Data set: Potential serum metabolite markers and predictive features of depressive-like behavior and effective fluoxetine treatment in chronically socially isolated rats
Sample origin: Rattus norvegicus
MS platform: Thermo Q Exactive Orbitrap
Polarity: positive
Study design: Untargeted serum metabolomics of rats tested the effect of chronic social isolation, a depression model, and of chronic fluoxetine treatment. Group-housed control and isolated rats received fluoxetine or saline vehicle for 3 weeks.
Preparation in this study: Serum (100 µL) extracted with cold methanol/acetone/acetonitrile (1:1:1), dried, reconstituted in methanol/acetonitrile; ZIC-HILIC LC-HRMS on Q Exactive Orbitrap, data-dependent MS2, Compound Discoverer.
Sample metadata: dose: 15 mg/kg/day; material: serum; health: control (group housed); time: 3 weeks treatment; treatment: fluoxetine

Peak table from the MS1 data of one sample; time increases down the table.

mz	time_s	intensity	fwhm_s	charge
276.143	367	8.6e5	20	1
84.057	367	7.6e5	14	-
316.136	367	6.5e5	17	1
174.112	367	5.3e5	20	1
342.336	367	5.1e5	17	-
128.107	367	3.9e5	27	1
308.221	367	3.3e5	10	-
366.335	367	3.2e5	17	-
64.016	367	3.1e5	41	-
118.122	367	2.4e5	17	-
358.294	367	2.1e5	14	-
325.052	367	1.8e5	20	-
258.133	367	1.7e5	24	-
272.258	367	1.7e5	14	-
230.138	367	1.4e5	24	-
315.093	367	1.2e5	17	-
466.174	367	9.9e4	10	-
244.190	367	8.6e4	17	-
356.279	367	8.4e4	14	-
300.168	367	8.3e4	24	-
73.537	367	7.8e4	24	-
248.148	367	7.0e4	27	-
323.153	367	6.9e4	20	-
283.161	367	6.2e4	47	-
395.050	367	6.2e4	14	-
371.370	367	5.1e4	20	-
81.047	367	4.6e4	37	-
181.129	367	3.9e4	27	-
384.049	367	3.7e4	47	-
134.120	367	3.4e4	37	-
238.074	367	3.1e4	17	-
96.057	367	2.7e4	68	-
378.241	367	2.3e4	14	-
105.953	367	2.2e4	54	-
103.054	367	2.0e4	37	-
83.066	370	1.1e5	20	-
188.164	370	3.0e4	37	-
200.128	370	2.5e4	68	-
344.279	374	1.4e6	13	1
168.102	374	3.7e5	20	1
